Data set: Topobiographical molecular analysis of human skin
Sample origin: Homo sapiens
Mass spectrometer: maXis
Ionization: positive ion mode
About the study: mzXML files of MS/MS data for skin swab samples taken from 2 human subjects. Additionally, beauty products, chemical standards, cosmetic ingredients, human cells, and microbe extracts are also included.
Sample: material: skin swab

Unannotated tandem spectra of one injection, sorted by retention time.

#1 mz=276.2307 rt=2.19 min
peaks = [(258.2505, 71), (257.2467, 100), (249.1016, 69), (234.1274, 43), (233.0691, 43), (224.9856, 37), (223.1316, 40), (209.0467, 28), (206.1278, 29), (204.1771, 32), (199.0303, 32), (190.0772, 38), (186.0855, 31), (185.0834, 38), (173.0597, 40), (167.0707, 47), (165.0927, 34), (162.0358, 29), (159.0902, 29), (158.0500, 35), (153.1250, 28), (152.9455, 32), (143.1044, 37), (141.0899, 29), (137.0619, 29), (136.0583, 37), (130.1590, 31), (120.0410, 41)]

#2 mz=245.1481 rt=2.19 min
peaks = [(243.1660, 43), (229.2161, 39), (229.1108, 49), (228.1608, 41), (211.1590, 55), (211.1315, 33), (188.1003, 35), (187.1014, 35), (183.0550, 45), (175.1084, 39), (152.1180, 39), (146.9977, 41), (132.1051, 100), (128.9845, 39), (115.0854, 41), (107.0863, 41), (91.0545, 45)]

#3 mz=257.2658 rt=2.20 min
peaks = [(255.1576, 37), (255.1169, 95), (233.0700, 43), (229.0536, 45), (212.1772, 45), (201.1832, 61), (195.0996, 43), (193.0850, 41), (173.1570, 45), (168.1458, 36), (167.1401, 77), (159.1332, 43), (149.1343, 100), (140.1139, 48), (139.1103, 73), (137.1294, 36), (133.0625, 37), (131.1111, 57), (131.0929, 45), (127.1441, 34), (125.0900, 70), (125.0588, 34), (117.0913, 36), (115.0725, 36), (112.0451, 37), (109.1015, 36), (103.0764, 70), (101.0609, 37)]

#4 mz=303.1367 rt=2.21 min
peaks = [(303.1407, 5), (301.1269, 9), (286.2853, 5), (285.2791, 13), (280.1194, 7), (273.1079, 9), (269.1385, 10), (243.0947, 7), (242.1625, 5), (242.0883, 5), (225.0930, 6), (214.1278, 6), (197.0948, 5), (188.0652, 6), (182.0758, 7), (150.0579, 5), (149.0319, 7), (145.0636, 5), (143.1139, 8), (139.0639, 6), (137.0589, 100), (124.1091, 5), (122.0369, 12), (111.0833, 6), (110.0756, 6), (109.0662, 6), (105.0346, 5), (94.0400, 9)]

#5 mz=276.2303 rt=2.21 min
peaks = [(274.2310, 15), (265.1125, 20), (261.2164, 18), (261.1361, 19), (258.2492, 18), (257.2471, 100), (240.1218, 17), (237.2262, 20), (232.1891, 17), (216.1165, 15), (214.1743, 17), (205.1185, 15), (202.0877, 13), (177.0342, 16), (175.1084, 19), (165.0902, 17), (160.1439, 16), (151.0972, 18), (130.0592, 19), (129.0680, 17), (120.0756, 15), (106.0825, 17), (99.0266, 16)]

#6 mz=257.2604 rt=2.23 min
peaks = [(255.1145, 28), (238.2268, 43), (238.1756, 29), (235.2025, 29), (219.2123, 51), (201.1824, 37), (177.1665, 43), (173.1521, 39), (167.1506, 37), (163.1570, 29), (163.0833, 30), (156.1369, 43), (145.1225, 40), (139.1114, 72), (137.0596, 27), (135.1183, 56), (131.1044, 50), (125.0974, 41), (121.1020, 48), (118.0972, 27), (117.0874, 84), (115.0779, 28), (111.0790, 49), (107.0869, 51), (105.0672, 29), (103.0750, 100), (101.0569, 33), (97.1012, 41)]

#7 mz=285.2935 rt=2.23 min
peaks = [(283.1497, 75), (268.2630, 90), (262.0750, 43), (261.2325, 43), (243.2345, 67), (237.2192, 43), (235.1415, 45), (229.2134, 69), (227.0899, 47), (226.0754, 43), (221.7972, 55), (215.2034, 82), (207.1108, 43), (202.9913, 45), (187.1659, 49), (181.1588, 69), (173.1530, 100), (167.1427, 45), (159.1364, 43), (151.1485, 67), (139.1132, 45), (117.0889, 92), (114.0787, 53), (111.1189, 47), (109.0989, 75), (107.0821, 71), (104.0730, 47), (103.0742, 75)]

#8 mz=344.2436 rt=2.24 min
peaks = [(344.2411, 6), (342.2704, 6), (328.2006, 7), (327.2014, 23), (327.0740, 6), (325.0785, 6), (299.0407, 9), (246.1530, 8), (239.1479, 8), (230.1411, 6), (229.1198, 6), (227.1439, 7), (211.0764, 7), (208.0971, 6), (207.1366, 6), (185.0800, 100), (175.1136, 6), (170.0546, 7), (164.0788, 15), (163.0747, 62), (153.0529, 15), (133.0878, 7), (125.0588, 14), (124.0492, 6), (111.0435, 6), (110.0335, 6), (105.0331, 23), (95.0130, 6)]

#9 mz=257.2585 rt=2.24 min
peaks = [(241.9893, 35), (241.1028, 35), (239.1206, 63), (238.1633, 38), (237.2223, 55), (227.1140, 38), (219.2054, 43), (213.0614, 51), (197.1192, 42), (181.0688, 35), (179.0211, 38), (177.1617, 37), (173.1508, 58), (167.1431, 62), (159.1381, 37), (149.1349, 37), (149.0222, 63), (136.1163, 40), (135.1168, 54), (135.0814, 43), (131.1103, 63), (129.0909, 55), (125.0946, 46), (121.1027, 85), (117.0939, 100), (111.0798, 68), (103.0766, 89), (95.0855, 42)]

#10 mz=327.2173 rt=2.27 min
peaks = [(311.1980, 5), (304.2872, 10), (303.3315, 5), (303.2883, 34), (286.2829, 21), (285.2785, 100), (275.0975, 7), (267.2684, 11), (264.7824, 5), (261.2421, 5), (256.0368, 5), (226.1083, 6), (201.1810, 6), (195.1708, 5), (194.1251, 6), (183.2129, 10), (157.0667, 6), (152.1555, 5), (147.0242, 7), (133.0832, 12), (132.0599, 6), (131.1088, 5), (131.0519, 6), (128.0536, 6), (125.0910, 5), (112.1208, 6), (109.1036, 8), (108.0533, 6)]

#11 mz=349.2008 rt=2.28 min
peaks = [(347.2073, 22), (347.1148, 19), (314.1079, 18), (290.0927, 16), (287.1003, 17), (286.1511, 18), (276.1572, 16), (271.1024, 18), (263.1448, 17), (254.1095, 16), (214.1482, 19), (211.1447, 16), (211.0753, 32), (207.0652, 15), (199.1293, 15), (198.0059, 18), (185.0798, 100), (170.0536, 17), (168.1286, 22), (167.9791, 17), (164.0776, 18), (162.0542, 16), (155.0327, 32), (151.9906, 16), (151.0974, 15), (139.0363, 18), (123.0416, 17), (110.0357, 17)]

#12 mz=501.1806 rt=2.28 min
peaks = [(498.2400, 68), (481.1915, 65), (465.2546, 65), (444.9987, 71), (414.0510, 61), (401.1826, 61), (396.1926, 71), (380.2500, 71), (325.0831, 61), (321.1697, 100), (309.2677, 77), (281.1286, 61), (271.0994, 48), (261.1402, 65), (242.1007, 87), (219.0728, 71), (216.1254, 61), (187.0850, 61), (182.0773, 68), (133.1015, 77), (131.0543, 65), (118.9999, 65)]

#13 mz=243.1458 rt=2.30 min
peaks = [(241.1042, 7), (226.1532, 7), (211.1013, 6), (207.1323, 9), (206.1307, 6), (204.9250, 8), (199.1377, 6), (199.0928, 6), (198.1322, 9), (197.9331, 6), (197.1294, 100), (189.1187, 7), (187.0306, 6), (184.0112, 6), (181.0245, 8), (179.1089, 7), (171.0803, 7), (169.1370, 6), (165.0851, 6), (149.0961, 6), (141.0687, 6), (135.0791, 6), (133.1054, 10), (132.1022, 40), (129.0632, 8), (125.0945, 6), (114.9745, 7), (101.9804, 6)]

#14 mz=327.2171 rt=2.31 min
peaks = [(325.1630, 14), (304.2946, 7), (303.2885, 26), (287.2930, 7), (286.2830, 27), (285.2795, 100), (283.7113, 5), (283.1777, 9), (268.2672, 7), (267.2696, 14), (249.2515, 9), (247.2249, 7), (215.0540, 5), (209.1963, 4), (201.1855, 8), (191.0186, 5), (167.1453, 5), (165.0749, 4), (163.0732, 4), (159.1417, 5), (143.1044, 5), (136.0778, 6), (135.1184, 8), (134.0896, 4), (133.0861, 25), (124.0471, 4), (111.1184, 11), (95.0835, 8)]

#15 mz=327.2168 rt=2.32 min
peaks = [(304.2919, 5), (303.2866, 12), (287.2862, 6), (286.2824, 11), (285.2778, 100), (267.2689, 15), (177.1114, 7), (137.1295, 5), (133.0852, 14), (123.1151, 6), (109.1007, 10), (95.0857, 5)]

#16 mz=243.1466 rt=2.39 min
peaks = [(241.1459, 27), (240.0724, 7), (229.1408, 7), (225.1079, 9), (222.1378, 7), (211.1272, 8), (207.1385, 10), (199.9858, 7), (197.1278, 100), (196.1163, 8), (193.1513, 8), (191.1147, 9), (190.0690, 7), (185.1158, 8), (183.0684, 15), (169.1225, 8), (167.0762, 8), (163.1088, 7), (153.0899, 17), (141.1300, 9), (141.0656, 19), (139.0762, 8), (132.1015, 99), (129.0906, 7), (129.0669, 14), (123.0803, 7), (111.1183, 8), (109.1006, 8)]

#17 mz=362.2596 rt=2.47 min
peaks = [(360.1725, 8), (331.2200, 8), (323.0859, 10), (321.1341, 9), (318.1731, 9), (310.0828, 9), (309.1627, 8), (302.1520, 10), (287.0913, 9), (265.1482, 9), (254.1164, 8), (232.0574, 8), (230.9109, 8), (229.0657, 8), (218.0235, 8), (211.0767, 8), (201.1234, 16), (200.0477, 8), (183.0470, 8), (164.0806, 15), (163.0742, 100), (147.0821, 8), (137.0596, 8), (133.0831, 8), (129.1042, 8), (124.0803, 10), (119.0346, 10), (105.0349, 21)]

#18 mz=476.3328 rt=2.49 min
peaks = [(473.3010, 33), (461.2792, 52), (460.2865, 59), (459.2788, 100), (437.1239, 31), (436.3428, 33), (422.2224, 36), (418.1795, 34), (418.1145, 34), (415.2534, 39), (371.2222, 62), (365.0030, 31), (353.2147, 47), (327.1655, 37), (309.2012, 33), (305.0897, 31), (266.1203, 34), (265.1642, 41), (217.0675, 34), (205.1186, 33), (185.0970, 39), (177.1129, 73), (177.0845, 31), (172.9944, 33), (160.0433, 39), (144.0931, 33), (133.0866, 34), (129.1019, 31)]

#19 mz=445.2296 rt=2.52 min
peaks = [(443.2490, 6), (443.1497, 6), (429.2701, 9), (429.2295, 10), (427.1945, 6), (393.2066, 6), (371.2322, 6), (344.1454, 6), (269.1354, 6), (267.1235, 6), (266.1471, 20), (265.1439, 100), (247.1330, 28), (217.1199, 7), (215.1474, 6), (214.0435, 7), (211.1158, 10), (177.1136, 6), (175.0164, 7), (169.0373, 7), (136.0722, 6), (134.0851, 6), (133.0648, 6), (131.0452, 6), (120.0955, 7), (105.0684, 7), (103.0372, 6), (101.0590, 6)]

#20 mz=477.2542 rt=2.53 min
peaks = [(475.3263, 100), (460.2884, 17), (459.2797, 49), (448.0488, 11), (443.1469, 11), (421.0060, 11), (338.1013, 12), (333.6597, 12), (312.1624, 12), (311.1621, 11), (297.1217, 14), (282.1429, 12), (277.1488, 11), (275.1306, 11), (259.0777, 12), (255.0390, 12), (233.0792, 11), (199.0985, 11), (177.1122, 11), (175.0941, 11), (161.0611, 12), (150.0799, 11), (149.0635, 11), (133.0836, 19), (131.0429, 11), (118.0735, 14), (115.0364, 11), (95.0492, 12)]

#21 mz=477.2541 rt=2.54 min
peaks = [(475.3225, 100), (475.1471, 10), (470.8809, 5), (461.2087, 5), (461.1299, 5), (460.2821, 13), (459.2805, 52), (456.1670, 6), (455.7068, 5), (455.1680, 5), (415.2614, 7), (309.1935, 7), (303.0513, 8), (265.1631, 10), (239.1444, 5), (230.1307, 5), (221.1400, 5), (207.0480, 5), (189.1274, 5), (184.0706, 5), (177.1134, 17), (173.1278, 5), (161.0107, 5), (148.0772, 5), (137.0574, 7), (133.0856, 14), (113.9769, 5), (99.0069, 6)]

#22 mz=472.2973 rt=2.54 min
peaks = [(459.2667, 22), (456.2502, 16), (455.2473, 100), (454.3443, 7), (453.3412, 40), (367.1943, 7), (338.1087, 7), (325.1477, 13), (322.1361, 7), (305.1590, 8), (303.0374, 8), (297.1653, 7), (285.2673, 10), (279.1554, 7), (243.1258, 14), (197.1368, 8), (195.1243, 9), (189.0891, 7), (179.0744, 7), (173.0781, 7), (159.0665, 7), (151.0950, 8), (151.0362, 8), (141.0900, 8), (137.0597, 8), (135.1023, 8), (107.0577, 8), (99.0443, 8)]

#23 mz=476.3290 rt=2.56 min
peaks = [(465.7739, 11), (460.2874, 18), (459.9567, 9), (459.2785, 100), (441.2541, 11), (431.2003, 12), (415.2564, 9), (384.1057, 11), (357.0665, 15), (349.1792, 9), (336.1156, 12), (301.1025, 10), (293.1399, 10), (265.1630, 10), (264.1198, 10), (259.0906, 11), (236.0868, 12), (227.0632, 11), (221.1412, 15), (208.0821, 9), (177.1101, 17), (176.0886, 9), (134.0896, 9), (133.1062, 11), (133.0845, 27), (133.0630, 14), (115.0343, 10), (107.0478, 12)]

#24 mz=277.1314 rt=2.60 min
peaks = [(267.0910, 8), (261.1696, 8), (258.9715, 14), (257.2452, 13), (245.1339, 10), (241.1451, 13), (237.0869, 11), (234.1915, 10), (232.1148, 8), (231.1125, 79), (230.1292, 9), (224.0533, 8), (223.1331, 11), (213.0993, 8), (211.9891, 8), (193.9729, 8), (191.0929, 8), (189.1117, 13), (186.0905, 12), (167.0953, 15), (166.0862, 77), (147.0701, 8), (143.1068, 7), (133.0992, 10), (120.0807, 100), (107.0719, 9), (103.0535, 12), (102.0467, 8)]

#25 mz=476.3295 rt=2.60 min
peaks = [(476.3275, 72), (474.2066, 15), (471.2951, 17), (461.2836, 16), (460.2813, 36), (459.2804, 100), (459.0318, 20), (457.3152, 15), (435.4546, 15), (401.1986, 17), (362.0804, 16), (354.2131, 18), (302.0505, 18), (271.1176, 15), (265.1642, 25), (264.9961, 16), (248.0641, 16), (221.1344, 15), (219.9241, 15), (206.0565, 15), (203.0878, 15), (198.1066, 16), (195.0377, 15), (193.0906, 15), (177.1127, 30), (135.1161, 14), (133.0857, 29), (95.0473, 17)]

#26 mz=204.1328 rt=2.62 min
peaks = [(202.0945, 6), (202.0539, 5), (194.9821, 6), (186.9603, 5), (184.1319, 5), (184.0328, 9), (181.9512, 7), (177.0607, 6), (175.1453, 6), (164.9830, 8), (163.9453, 6), (160.1213, 10), (159.1215, 10), (158.1174, 100), (157.0965, 4), (157.0294, 8), (143.1082, 9), (140.0058, 7), (133.1096, 5), (132.1006, 19), (132.0508, 6), (131.9800, 6), (130.0071, 9), (107.0842, 7), (101.9403, 6)]

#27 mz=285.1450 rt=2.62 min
peaks = [(283.2173, 35), (283.1565, 100), (255.1247, 29), (249.1550, 25), (247.2440, 41), (244.1809, 29), (239.1419, 26), (237.1214, 26), (231.0621, 26), (215.2033, 71), (213.1137, 25), (195.1848, 26), (195.1154, 25), (167.1427, 38), (158.1275, 26), (149.1340, 23), (149.0975, 39), (145.1221, 27), (142.0907, 24), (140.1163, 25), (139.1094, 32), (139.0570, 28), (135.1170, 28), (123.0403, 26), (121.0998, 27), (109.1016, 26), (103.0534, 44), (95.0841, 23)]

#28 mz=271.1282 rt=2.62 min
peaks = [(269.1680, 83), (269.1354, 100), (263.0739, 56), (249.2366, 53), (247.0262, 56), (239.1252, 58), (236.1366, 61), (233.1137, 75), (229.0157, 97), (211.2054, 64), (209.1330, 61), (208.0620, 69), (206.1222, 58), (195.0182, 53), (185.9907, 56), (185.0619, 56), (183.0781, 58), (182.0773, 53), (172.9761, 53), (158.9637, 56), (151.1119, 53), (144.0908, 69), (139.0523, 56), (127.0780, 56), (97.1032, 75), (97.0642, 53)]

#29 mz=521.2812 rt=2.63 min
peaks = [(507.5030, 55), (504.3157, 41), (503.4452, 19), (503.3075, 100), (501.2634, 45), (498.5634, 21), (489.9929, 19), (485.8210, 19), (377.9040, 20), (369.0938, 19), (361.1275, 21), (351.1773, 28), (338.1048, 21), (337.1038, 34), (297.1650, 21), (289.0912, 20), (265.1651, 33), (250.0941, 20), (249.0921, 19), (211.1049, 21), (211.0753, 33), (199.0759, 22), (188.0379, 19), (177.1122, 65), (175.0900, 22), (137.0596, 45), (133.0871, 52), (132.1010, 21)]

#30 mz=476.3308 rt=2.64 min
peaks = [(470.3026, 8), (461.2767, 10), (460.2821, 40), (459.2787, 100), (441.2624, 11), (424.1732, 8), (419.2127, 11), (415.2522, 17), (390.1726, 8), (372.2248, 11), (371.2288, 19), (319.1088, 8), (285.0959, 8), (279.1319, 10), (276.1637, 8), (265.1638, 8), (261.1168, 9), (257.1164, 7), (255.1151, 12), (243.0450, 9), (222.1438, 12), (209.0453, 8), (190.0827, 7), (178.1151, 8), (177.1118, 50), (175.0974, 7), (133.0871, 35), (130.0615, 8)]
